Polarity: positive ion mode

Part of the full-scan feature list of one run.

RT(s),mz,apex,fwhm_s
646,154.985,1.3e1,5
646,156.964,8.1e0,5
646,293.213,7.1e0,4
646,187.953,6.1e0,5
647,699.349,3.5e1,10
647,731.308,2.5e1,3
647,143.959,2.2e1,4
647,366.137,1.4e1,3
647,111.980,1.4e1,5
648,367.151,2.2e1,6
648,110.517,8.1e0,4
648,124.962,5.1e0,6
648,182.184,4.1e0,4
649,278.227,2.1e1,5
649,117.955,1.2e1,6
649,127.967,3.0e0,4
650,111.522,2.3e1,7
650,335.261,1.1e1,3
650,149.946,6.1e0,5
650,331.150,4.1e0,4
650,122.959,3.0e0,6
650,187.572,2.0e0,3
651,139.991,3.5e1,11
651,100.956,4.1e0,7
651,125.969,7.1e0,4
651,163.996,4.1e0,6
651,109.026,3.0e0,4
652,184.988,3.3e1,3
652,165.984,1.0e1,9
652,412.213,6.1e0,5
652,273.159,3.0e0,5
653,278.220,3.1e1,4
653,138.990,7.1e0,4
653,109.521,4.1e0,8
654,337.277,4.1e0,4
654,613.116,2.0e0,6
655,130.966,2.9e1,4
655,111.982,1.6e1,5
655,199.983,5.1e0,4
655,139.987,3.0e1,9
655,156.988,1.4e1,4
655,352.145,3.0e0,4
655,179.067,3.0e0,6
655,142.951,3.0e0,4
656,154.991,2.5e1,7
656,115.967,2.4e1,11
656,142.986,9.9e0,6
656,118.955,2.0e0,5
657,487.249,1.0e1,5
657,176.972,6.6e0,4
657,114.071,3.0e0,6
657,108.021,2.0e0,4
658,102.085,4.1e0,6
658,389.835,2.0e0,4
658,223.978,7.1e0,7
658,124.968,4.1e0,4
658,351.139,4.1e0,5
659,171.998,1.4e1,5
659,161.969,3.0e0,8
659,100.958,2.0e0,4
660,520.263,1.6e1,4
660,125.958,5.1e0,3
660,111.983,2.0e1,3
660,505.285,9.1e0,2
661,461.207,4.1e0,4
661,165.985,1.2e1,5
661,125.966,8.1e0,6
661,110.520,7.1e0,3
661,101.508,7.1e0,6
662,130.009,7.1e0,5
663,140.998,1.6e1,5
663,184.984,3.1e1,5
663,143.961,2.7e1,13
664,348.137,8.6e0,3
664,116.971,4.7e0,4
664,109.017,3.0e0,4
664,536.725,2.0e0,3
665,479.289,2.4e1,4
665,100.011,1.4e1,10
665,108.025,3.0e0,4
665,202.947,2.0e0,4
666,158.003,1.4e1,4
666,156.969,1.0e1,5
666,204.972,5.1e0,5
666,261.229,4.1e0,3
667,280.896,2.0e0,3
667,288.635,8.1e0,3
668,182.968,1.9e1,5
668,114.069,5.1e0,5
668,130.971,2.8e1,5
668,169.979,1.2e1,13
668,597.315,1.1e1,3
668,469.231,7.1e0,4
668,604.230,4.1e0,4
669,635.192,2.3e1,6
669,577.276,9.1e0,5
669,165.990,1.1e1,5
669,111.933,3.0e0,4
670,101.009,9.1e0,4
670,114.019,4.7e0,6
670,113.520,4.2e0,5
670,278.228,1.5e1,6
670,637.206,8.1e0,6
670,102.126,4.1e0,3
671,243.893,1.1e1,4
671,109.024,4.1e0,3
671,148.966,4.1e0,4
671,131.530,3.0e0,5
671,130.967,3.1e1,32
671,128.951,2.8e1,4
671,258.893,1.3e1,5
672,128.955,3.4e1,5
672,112.520,1.2e1,5
672,110.525,7.1e0,3
672,137.961,5.1e0,8
672,153.120,4.1e0,5
673,100.509,3.7e1,37
673,354.275,1.5e1,6
673,696.433,5.1e0,4
673,109.516,4.1e0,4
673,166.980,3.0e0,5
674,241.884,2.3e1,4
674,537.294,2.0e1,6
674,116.969,4.1e0,4
675,143.962,2.2e1,4
675,353.269,3.2e1,9
676,144.982,7.3e0,4
676,163.991,5.1e0,4
676,101.070,1.0e1,8
677,335.253,3.8e1,4
677,158.004,1.3e1,10
677,636.206,9.3e0,3
677,560.176,9.1e0,3
677,114.970,8.1e0,11
677,111.664,3.0e0,4
678,117.964,1.4e1,4
678,300.985,6.1e0,6
678,558.173,1.4e1,5
678,109.519,6.1e0,5
679,142.994,8.1e0,4
679,100.010,1.3e1,7
679,223.986,1.3e1,3
679,564.206,7.1e0,5
680,112.521,1.5e1,7
680,102.128,7.1e0,6
680,291.881,2.0e0,4
681,115.967,3.1e1,12
681,313.900,5.1e0,8
681,101.009,5.1e0,4
681,112.956,1.0e1,3
681,101.502,3.0e0,3
682,619.248,1.1e1,3
682,580.284,2.7e1,4
682,452.243,2.1e1,11
682,140.989,1.5e1,4
682,142.986,1.1e1,9
683,635.196,2.1e1,4
683,278.625,7.1e0,5
683,184.991,3.4e1,5
683,223.990,1.5e1,3
684,137.961,5.1e0,5
684,112.959,1.1e1,5
685,144.986,7.1e0,6
685,242.891,5.1e0,4
685,635.210,2.6e1,8
685,259.198,1.1e1,5
686,139.991,3.6e1,11
686,112.519,1.8e1,3
686,287.631,1.3e1,4
686,538.334,6.1e0,4
687,633.193,2.2e1,5
687,635.210,2.6e1,8
688,112.515,1.4e1,5
689,165.984,1.2e1,3
689,240.100,6.4e0,5
689,285.117,5.1e0,5
689,101.007,5.1e0,4
689,115.965,2.0e1,10
689,497.323,1.6e1,5
689,287.126,7.1e0,5
690,537.315,3.2e1,4
690,354.278,2.7e1,4
690,532.349,1.9e1,6
690,100.960,3.0e0,4
691,128.953,3.3e1,27
692,112.958,9.1e0,5
692,114.966,5.1e0,3
692,270.879,3.0e0,5
693,184.983,3.0e1,6
693,338.287,1.1e1,2
693,137.965,7.1e0,4
693,124.968,6.1e0,6
693,275.206,6.1e0,6
693,153.983,9.1e0,3
694,337.276,3.5e1,9
694,130.966,3.1e1,22
694,158.006,1.4e1,6
695,138.979,6.3e0,8
695,100.959,5.1e0,5
695,149.954,4.3e0,3
695,140.994,2.5e1,4
695,143.955,2.3e1,3
695,505.255,9.0e0,6
695,288.635,8.1e0,4
695,577.181,3.0e0,3
695,114.015,3.0e0,4
696,333.236,1.9e1,5
696,169.979,1.0e1,6
696,114.975,6.1e0,3
696,137.958,5.3e0,7
696,113.016,1.9e1,14
697,580.276,1.0e1,5
697,101.508,7.1e0,5
697,149.023,3.0e0,3
698,280.233,1.4e1,4
698,366.376,8.1e0,3
698,109.517,5.4e0,8
698,114.076,4.1e0,6
698,608.608,2.0e0,4
698,112.519,1.7e1,6
698,101.068,1.0e1,5
698,262.219,3.0e0,5
699,186.964,3.7e1,9
699,184.986,3.4e1,6
699,112.515,1.4e1,5
699,461.187,2.0e0,3
699,149.027,2.0e0,3
700,335.260,3.5e1,6
700,479.295,3.1e1,4
700,112.967,1.0e1,5
700,223.996,1.3e1,6
701,102.508,3.0e0,3
701,105.960,2.0e0,6
701,102.128,7.1e0,4
701,101.012,5.1e0,9
702,158.010,1.3e1,4
702,153.990,6.1e0,4
702,124.958,5.5e0,6
702,241.881,2.0e1,7
702,581.285,7.1e0,5
703,111.518,3.0e1,8
703,115.966,2.7e1,7
703,142.989,1.4e1,6
703,140.999,1.8e1,4
703,195.995,7.1e0,4
704,112.514,1.5e1,6
704,110.908,3.0e0,4
704,146.985,3.0e0,5
704,273.166,3.0e0,4
705,110.521,8.1e0,3
706,308.896,4.1e0,6
706,128.950,2.4e1,5
706,535.228,2.0e0,5
707,109.516,4.5e0,6
707,102.508,4.1e0,5
707,100.012,1.2e1,9
707,637.361,2.0e0,5
708,137.966,1.0e1,4
708,130.005,7.1e0,4
709,454.281,9.2e0,4
709,289.903,4.1e0,4
709,109.024,3.0e0,4
709,100.009,1.0e1,9
709,142.998,8.1e0,4
709,284.906,7.1e0,6
709,291.900,3.0e0,3
710,101.068,9.1e0,3
710,113.018,1.7e1,4
710,112.966,1.1e1,5
710,621.405,3.0e0,3
711,117.961,1.3e1,3
711,117.931,4.1e0,5
711,157.998,9.1e0,5
711,102.122,6.0e0,5
711,102.009,4.1e0,4
711,296.897,2.0e0,4
712,182.957,1.2e1,3
712,101.510,7.1e0,4
713,467.355,7.9e0,4
713,433.109,3.0e0,4
714,484.380,2.6e1,6
714,165.988,1.4e1,5
714,468.392,2.0e1,3
714,437.343,8.1e0,8
714,149.951,7.2e0,6
714,616.488,4.1e0,4
715,110.520,7.3e0,3
715,112.975,6.1e0,4
716,143.961,3.7e1,13
716,441.348,1.2e1,4
716,380.337,3.5e1,4
716,396.331,2.8e1,5
716,182.961,2.2e1,4
716,496.324,1.2e1,5
716,144.987,1.0e1,5
717,379.300,3.3e1,6
717,313.231,2.0e1,3
717,100.014,1.2e1,5
717,366.323,3.6e1,7
717,336.292,2.6e1,6
717,322.300,1.5e1,4
717,130.002,6.1e0,5
717,239.903,5.1e0,5
717,288.899,5.1e0,3
717,438.405,3.0e0,2
717,412.366,2.0e0,4
718,402.290,1.6e1,4
718,165.991,1.3e1,2
718,156.990,1.0e1,6
718,151.093,5.1e0,5
718,102.086,4.1e0,6
718,102.504,4.1e0,3
719,140.994,2.5e1,19
719,145.955,1.6e1,4
719,352.303,1.2e1,3
719,460.314,7.1e0,2
719,533.370,6.1e0,5
719,275.890,5.1e0,4
719,455.282,1.3e1,5
719,138.979,1.0e1,4
719,499.412,5.1e0,5
719,110.961,4.1e0,6
720,454.286,2.3e1,5
720,182.973,3.1e1,4
721,396.325,2.1e1,4
721,171.159,2.0e0,4
721,223.989,1.5e1,7
722,158.007,1.2e1,6
722,579.292,2.9e1,5
722,393.321,9.1e0,3
722,146.984,5.1e0,3
723,241.884,2.2e1,5
723,440.360,2.2e1,8
723,487.289,4.1e0,3
723,596.283,3.0e0,4
724,380.337,2.6e1,6
724,112.517,2.4e1,20
724,109.518,4.1e0,4
724,459.315,1.0e1,4
725,445.319,1.7e1,4
725,116.971,4.1e0,2
725,397.318,3.0e0,5
725,101.074,1.5e1,4
725,100.013,1.4e1,11
726,130.966,2.1e1,11
726,337.277,7.1e0,6
726,511.377,5.1e0,5
726,487.291,4.1e0,2
726,597.283,9.1e0,4
726,100.959,7.6e0,5
727,113.968,3.0e1,8
727,367.329,1.0e1,7
727,117.959,1.7e1,2
727,350.324,7.1e0,3
727,112.089,4.1e0,2
727,389.814,4.1e0,4
728,115.964,2.4e1,7
728,140.962,1.8e1,5
728,138.980,1.0e1,3
728,114.962,5.2e0,6
728,152.995,5.1e0,4
728,111.816,3.2e0,4
728,243.881,1.8e1,6
728,424.365,1.2e1,4
728,142.989,1.2e1,4
729,153.976,7.0e0,5
729,131.972,5.1e0,6
729,396.337,2.2e1,7
729,166.991,9.1e0,7
730,195.994,6.1e0,7
730,165.992,1.5e1,10
730,125.964,9.1e0,5
730,433.241,7.1e0,6
731,445.306,1.8e1,6
731,371.267,1.3e1,3
731,273.164,3.0e0,4
731,196.009,3.0e0,3
731,154.962,1.1e1,4
731,101.508,8.1e0,11
731,111.319,3.0e0,4
731,208.940,3.0e0,6
732,113.014,2.2e1,12
732,138.984,8.1e0,5
732,163.985,7.0e0,3
732,366.320,2.7e1,7
732,159.971,1.0e1,4
732,114.016,8.1e0,5
732,124.961,4.1e0,3
733,380.334,2.4e1,4
733,149.021,4.1e0,5
733,112.516,3.2e1,24
733,485.380,5.1e0,3
733,111.946,3.7e0,3
734,110.932,3.0e0,4
734,137.962,1.1e1,7
734,284.919,7.6e0,7
734,103.953,3.0e0,5
735,410.339,1.9e1,3
735,101.508,8.1e0,11
735,114.970,7.1e0,4
